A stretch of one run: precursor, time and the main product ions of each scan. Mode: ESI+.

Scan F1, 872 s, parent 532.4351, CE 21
66.141: 30, 72.522: 36, 72.872: 32, 91.203: 28, 113.076: 31, 142.123: 100, 230.272: 37, 231.516: 29

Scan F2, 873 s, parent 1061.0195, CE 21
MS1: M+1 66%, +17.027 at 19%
113.035: 6, 136.030: 8, 276.692: 6, 384.718: 7, 499.998: 7, 1061.022: 100

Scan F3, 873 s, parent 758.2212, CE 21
149.045: 10, 167.056: 6, 184.074: 6, 221.085: 10, 239.094: 6, 281.051: 14, 299.062: 33, 341.018: 11, 355.070: 15, 359.029: 12, 415.035: 16, 429.088: 12, 503.107: 9, 758.221: 100

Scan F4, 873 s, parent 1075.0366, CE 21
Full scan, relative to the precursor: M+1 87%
135.873: 14, 570.521: 16, 685.434: 38, 1075.043: 100

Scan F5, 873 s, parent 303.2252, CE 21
88.112: 14, 102.128: 100, 248.099: 9

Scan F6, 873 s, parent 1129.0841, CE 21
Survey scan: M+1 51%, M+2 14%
194.947: 7, 195.179: 6, 303.673: 7, 337.653: 7, 342.065: 6, 485.255: 7, 703.488: 8, 861.379: 7, 1129.085: 100

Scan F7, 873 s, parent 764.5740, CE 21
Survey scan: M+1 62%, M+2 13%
102.128: 100, 203.086: 2, 551.327: 1, 663.454: 1, 764.574: 36

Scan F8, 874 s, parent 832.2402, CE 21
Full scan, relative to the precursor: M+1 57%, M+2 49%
239.096: 10, 264.029: 7, 281.052: 9, 299.062: 14, 355.070: 55, 359.029: 8, 415.038: 8, 425.734: 7, 491.601: 6, 718.379: 7, 832.239: 100

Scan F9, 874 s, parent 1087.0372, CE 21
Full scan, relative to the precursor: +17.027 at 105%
155.838: 5, 161.055: 5, 264.927: 5, 330.126: 5, 459.659: 6, 752.087: 5, 788.898: 5, 794.255: 6, 873.347: 5, 1022.166: 5, 1087.037: 100

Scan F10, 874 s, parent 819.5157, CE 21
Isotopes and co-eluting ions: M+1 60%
95.037: 70, 126.129: 92, 150.844: 81, 173.904: 85, 230.741: 80, 429.241: 100, 453.729: 82, 690.441: 87

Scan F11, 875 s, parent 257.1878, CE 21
86.000: 1, 99.887: 1, 195.013: 3, 196.006: 1, 203.085: 6, 257.188: 100

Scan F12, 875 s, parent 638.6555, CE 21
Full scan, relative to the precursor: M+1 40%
102.128: 100, 255.957: 11, 278.245: 11, 538.538: 14, 566.570: 14

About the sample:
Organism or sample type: Homo sapiens; human cytomegalovirus
MS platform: Thermo Orbitrap Exploris 240
Preparation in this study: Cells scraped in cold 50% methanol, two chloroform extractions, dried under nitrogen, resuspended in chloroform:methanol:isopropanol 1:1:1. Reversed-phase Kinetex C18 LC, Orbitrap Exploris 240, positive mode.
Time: 72 hours post infection
Dose: 100 ug/mL
Treatment: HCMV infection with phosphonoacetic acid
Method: positive mode, reversed phase C18
Material: cultured primary fibroblast cells
Strain: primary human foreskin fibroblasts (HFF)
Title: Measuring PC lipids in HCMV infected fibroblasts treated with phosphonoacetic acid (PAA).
